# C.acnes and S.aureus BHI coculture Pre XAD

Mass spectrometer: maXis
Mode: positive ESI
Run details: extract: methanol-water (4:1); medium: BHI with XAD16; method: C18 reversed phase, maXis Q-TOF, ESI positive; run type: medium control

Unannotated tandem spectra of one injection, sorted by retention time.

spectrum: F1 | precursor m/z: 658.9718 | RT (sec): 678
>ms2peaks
[603.3993,9.6] / [546.3875,10.9] / [545.3615,9.5] / [429.2807,26.0] / [371.2440,22.9] / [273.2044,15.1] / [255.1541,15.9] / [233.1743,10.2] / [215.1646,20.3] / [206.1363,12.4] /
[158.1264,18.7] / [157.1236,100.0] / [101.0992,9.9] / [99.0780,10.2]

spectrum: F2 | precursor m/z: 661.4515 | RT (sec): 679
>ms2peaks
[661.4541,100.0] / [659.5062,6.5] / [659.4389,4.0] / [551.3522,4.3] / [489.3528,5.0] / [487.3311,4.2] / [405.2243,5.4] / [371.2408,7.0] / [353.2310,4.2] / [273.2036,5.7] /
[264.1848,3.8] / [215.1633,13.6] / [158.1283,6.0] / [157.1225,21.9]

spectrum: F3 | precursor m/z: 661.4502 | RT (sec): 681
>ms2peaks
[661.4554,100.0] / [551.3315,4.9] / [489.3523,4.1] / [487.3226,4.9] / [429.2815,10.6] / [405.2238,4.8] / [371.2409,4.9] / [313.1944,3.5] / [216.1706,6.6] / [215.1683,11.7] /
[175.1329,4.5] / [158.1244,5.0] / [157.1245,35.8] / [115.0772,5.1]

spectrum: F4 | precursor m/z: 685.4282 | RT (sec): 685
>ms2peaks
[685.4327,100.0] / [682.3198,11.4] / [615.5883,10.7] / [516.3810,13.3] / [482.2549,14.1] / [481.2352,12.7] / [405.2256,9.1] / [355.0652,20.3] / [342.1378,12.6] / [278.0712,8.9] /
[237.0853,9.0] / [132.1022,13.9]

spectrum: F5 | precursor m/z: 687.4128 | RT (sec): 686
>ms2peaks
[687.4116,100.0] / [685.4340,17.2] / [645.3716,5.5] / [528.1959,4.6] / [515.3670,7.6] / [377.0972,4.7] / [355.0748,4.7] / [347.3452,4.2] / [345.0775,4.4] / [299.0707,5.0] /
[209.0971,4.6] / [193.0791,4.4] / [115.0729,4.4]

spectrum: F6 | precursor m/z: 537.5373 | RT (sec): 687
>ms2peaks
[535.2868,6.0] / [347.1160,5.6] / [299.3029,14.5] / [296.9629,5.8] / [295.1023,5.5] / [283.2804,36.0] / [282.2797,100.0] / [281.2988,10.5] / [277.1438,5.5] / [275.1650,6.2] /
[211.1024,5.8] / [179.1382,5.8] / [151.1491,8.3] / [120.0799,9.5]

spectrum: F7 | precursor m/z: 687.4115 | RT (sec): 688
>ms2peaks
[687.4161,100.0] / [685.4333,19.2] / [628.5885,7.1] / [341.1027,4.8] / [283.0291,4.3] / [229.1575,6.8] / [213.0547,4.5] / [211.1161,5.3] / [158.1024,5.7]

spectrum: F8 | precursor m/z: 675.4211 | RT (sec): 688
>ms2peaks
[675.4220,100.0] / [617.3253,3.7] / [238.0034,6.1] / [212.0700,4.0] / [195.1490,4.0] / [181.0472,5.1] / [127.1146,4.1]

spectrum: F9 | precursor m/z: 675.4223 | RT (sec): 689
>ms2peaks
[675.4245,100.0] / [673.5350,9.4] / [615.5825,5.4] / [520.2336,6.8] / [419.1866,5.4] / [419.1548,5.4] / [319.2038,6.5] / [210.0607,6.1] / [135.0796,7.0] / [123.0330,6.3] /
[118.0864,6.2] / [97.1034,5.9]

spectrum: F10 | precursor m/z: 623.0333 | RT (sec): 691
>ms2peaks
[623.0297,96.1] / [558.0186,41.8] / [541.0065,13.4] / [540.0062,100.0] / [477.9885,60.1] / [475.9942,24.7] / [455.9896,19.3] / [415.9692,31.8] / [413.9741,23.2] / [393.9698,27.5] /
[351.9558,15.2] / [331.9482,17.5] / [291.9393,12.5] / [289.9445,9.6]

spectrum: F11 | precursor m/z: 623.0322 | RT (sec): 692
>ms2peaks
[623.0330,100.0] / [558.0167,41.4] / [541.0093,8.9] / [540.0070,82.9] / [477.9883,40.9] / [475.9939,20.5] / [455.9872,20.0] / [415.9727,15.1] / [413.9791,13.9] / [393.9714,24.5] /
[351.9614,11.6] / [331.9574,11.7] / [311.9463,7.7] / [287.9478,9.3]

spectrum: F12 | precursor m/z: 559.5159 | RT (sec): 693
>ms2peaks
[559.5123,100.0] / [557.4967,6.1] / [483.2385,4.6] / [357.0645,5.4] / [345.1344,5.8] / [251.1245,4.7] / [211.1034,4.7] / [124.1228,6.2]

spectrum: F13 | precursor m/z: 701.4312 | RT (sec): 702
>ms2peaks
[701.4279,100.0] / [699.4124,44.2] / [699.3547,8.0] / [698.4498,5.0] / [659.0345,4.9] / [556.2020,4.3] / [493.0809,4.6] / [458.1495,4.6] / [371.1712,5.1] / [304.1158,5.0] /
[229.0569,4.3] / [132.9865,6.1]

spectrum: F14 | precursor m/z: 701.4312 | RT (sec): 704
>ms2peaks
[701.4276,100.0] / [699.4144,32.4] / [499.2114,4.0] / [390.1975,5.4] / [385.2307,4.3] / [381.1814,4.9] / [301.1175,4.7] / [199.1051,4.7] / [132.9867,4.2]

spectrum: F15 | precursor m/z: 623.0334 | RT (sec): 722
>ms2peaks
[623.0271,100.0] / [558.0198,26.7] / [540.0092,96.0] / [477.9898,43.2] / [475.9911,15.7] / [455.9825,25.9] / [415.9646,17.5] / [413.9826,28.2] / [395.9807,12.7] / [393.9701,35.5] /
[351.9546,22.9] / [331.9529,21.9] / [290.9333,13.2] / [167.0228,13.5]

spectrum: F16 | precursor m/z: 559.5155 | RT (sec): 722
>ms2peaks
[559.5150,100.0] / [492.9909,5.3] / [332.1489,5.1] / [255.1622,6.3] / [254.2794,5.3] / [217.1231,7.4] / [213.0131,6.1] / [176.0660,5.5] / [155.0639,6.7]

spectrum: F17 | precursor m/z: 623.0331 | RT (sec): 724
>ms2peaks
[623.0272,100.0] / [558.0164,26.8] / [540.0040,72.0] / [477.9860,41.4] / [475.9925,20.7] / [457.9905,13.7] / [455.9954,15.4] / [415.9692,23.2] / [413.9745,17.4] / [393.9728,25.4] /
[391.9774,10.5] / [353.9450,15.1] / [351.9513,13.4] / [186.9583,11.9]

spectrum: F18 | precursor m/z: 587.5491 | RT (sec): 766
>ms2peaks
[587.5427,100.0] / [474.3109,7.3] / [356.1248,4.3] / [312.1280,4.4] / [295.1430,6.5] / [233.1215,4.5] / [229.1446,5.6] / [176.0635,13.5]

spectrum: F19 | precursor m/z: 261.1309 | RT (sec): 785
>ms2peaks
[261.1311,100.0] / [259.1867,2.1] / [220.1701,2.2] / [206.1239,2.8] / [202.1048,2.2] / [175.0907,2.2] / [170.0660,2.8] / [161.1128,2.5] / [139.1076,3.6] / [138.1035,2.8] /
[137.0873,3.1] / [124.0870,10.5] / [121.0772,2.2] / [120.0768,2.1]

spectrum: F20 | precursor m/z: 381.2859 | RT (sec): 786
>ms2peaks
[381.2855,100.0] / [337.2299,16.4] / [336.2250,72.5] / [292.1772,9.7] / [291.1694,68.7] / [279.1736,16.5] / [236.1266,18.8] / [234.1102,31.0] / [225.1583,11.0] / [206.1197,16.7] /
[180.1012,16.5] / [178.0864,17.1] / [157.1333,11.4] / [112.0789,12.5]

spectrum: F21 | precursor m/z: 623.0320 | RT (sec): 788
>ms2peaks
[623.0319,100.0] / [558.0153,31.2] / [541.0103,13.7] / [540.0054,90.4] / [477.9888,42.7] / [475.9945,27.6] / [457.9822,7.4] / [455.9881,17.8] / [415.9694,14.6] / [413.9782,13.6] /
[393.9670,23.2] / [353.9521,5.7] / [351.9610,8.5] / [331.9537,14.9]

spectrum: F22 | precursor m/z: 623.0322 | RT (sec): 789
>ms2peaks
[623.0308,100.0] / [558.0161,32.8] / [541.0089,13.3] / [540.0070,95.0] / [477.9898,39.3] / [475.9940,20.8] / [457.9810,8.0] / [455.9868,18.5] / [415.9721,11.1] / [413.9781,13.3] /
[393.9697,22.7] / [373.9629,5.8] / [351.9608,11.3] / [331.9534,12.2]

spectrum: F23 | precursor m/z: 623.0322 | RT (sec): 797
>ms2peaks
[623.0309,100.0] / [558.0167,31.6] / [541.0079,11.3] / [540.0056,97.6] / [477.9885,32.2] / [475.9936,20.5] / [457.9847,5.8] / [455.9867,19.6] / [415.9735,12.7] / [413.9745,15.7] /
[393.9713,20.9] / [351.9603,7.4] / [331.9521,12.4] / [289.9429,7.1]

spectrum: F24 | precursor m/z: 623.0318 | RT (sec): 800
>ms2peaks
[623.0318,96.7] / [558.0170,34.9] / [541.0085,12.3] / [540.0055,100.0] / [477.9878,41.1] / [475.9939,25.5] / [457.9828,5.6] / [455.9880,20.0] / [415.9731,14.4] / [413.9757,16.1] /
[393.9697,23.6] / [351.9604,11.1] / [331.9532,15.2] / [289.9439,6.9]

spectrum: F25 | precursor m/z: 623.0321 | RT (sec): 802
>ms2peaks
[623.0305,97.4] / [558.0155,34.7] / [541.0078,12.1] / [540.0052,100.0] / [477.9883,43.5] / [475.9931,23.8] / [457.9834,6.3] / [455.9857,22.5] / [415.9713,16.5] / [413.9757,14.1] /
[393.9694,23.2] / [351.9602,9.0] / [331.9537,12.3] / [289.9443,8.6]

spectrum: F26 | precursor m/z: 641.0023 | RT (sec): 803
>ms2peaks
[631.8876,17.0] / [622.0225,43.0] / [603.0229,24.1] / [602.0198,100.0] / [562.0139,16.5] / [549.3759,17.6] / [540.0038,19.1] / [494.2407,18.0] / [346.9017,15.4] / [325.9445,18.0] /
[317.0984,15.4] / [245.0318,19.3] / [152.0579,18.5] / [147.0816,20.2]

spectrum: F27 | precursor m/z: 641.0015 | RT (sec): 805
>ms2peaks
[622.0284,59.2] / [621.6492,18.4] / [620.7201,17.3] / [613.1735,14.7] / [603.0123,18.6] / [602.0234,100.0] / [596.2474,18.4] / [492.9249,17.5] / [487.4465,17.1] / [466.6531,14.7] /
[448.3761,15.8] / [424.1479,21.2] / [324.0564,15.6] / [212.1399,16.2]

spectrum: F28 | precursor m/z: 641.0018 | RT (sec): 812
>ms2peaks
[637.9724,18.7] / [630.0612,27.1] / [622.0218,44.0] / [621.2272,25.6] / [602.0214,100.0] / [527.0361,18.7] / [518.0068,21.9] / [489.8540,25.6] / [451.1770,28.4] / [426.1380,19.4] /
[426.0027,19.4] / [331.0174,25.4] / [226.1190,23.9] / [152.0685,24.6]

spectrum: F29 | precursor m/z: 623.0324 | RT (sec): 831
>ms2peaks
[623.0321,100.0] / [558.0170,32.9] / [541.0081,12.1] / [540.0054,96.5] / [477.9890,39.7] / [475.9933,21.4] / [457.9822,6.8] / [455.9868,17.1] / [415.9718,13.9] / [413.9772,13.0] /
[393.9701,19.5] / [351.9600,7.1] / [331.9539,10.0] / [289.9426,5.4]

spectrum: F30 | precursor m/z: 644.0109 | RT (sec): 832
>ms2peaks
[644.0104,100.0] / [622.0334,10.0] / [603.0364,8.4] / [602.0246,28.9] / [429.7180,5.8] / [376.8561,5.4] / [371.9724,6.7] / [341.9970,7.5] / [333.9867,6.1] / [228.9723,5.7] /
[218.1338,6.1] / [169.0993,5.6] / [142.9463,5.5]

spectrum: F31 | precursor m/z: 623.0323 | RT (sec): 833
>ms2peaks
[623.0332,100.0] / [558.0175,35.8] / [541.0092,11.8] / [540.0073,97.6] / [477.9910,39.2] / [475.9943,25.4] / [457.9856,6.3] / [455.9872,21.6] / [415.9755,14.5] / [413.9779,13.8] /
[393.9707,22.4] / [351.9610,8.4] / [331.9548,12.8] / [289.9441,6.7]

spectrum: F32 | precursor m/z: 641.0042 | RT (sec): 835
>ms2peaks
[622.0299,15.7] / [603.0207,31.1] / [602.0215,100.0] / [582.0213,13.2] / [457.0777,15.1] / [289.9320,13.8]

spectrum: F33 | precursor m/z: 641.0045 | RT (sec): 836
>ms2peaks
[602.0211,100.0] / [522.9875,8.4] / [518.0292,7.5] / [477.9964,9.0] / [463.9019,8.2] / [369.0873,8.1] / [211.1441,9.9]
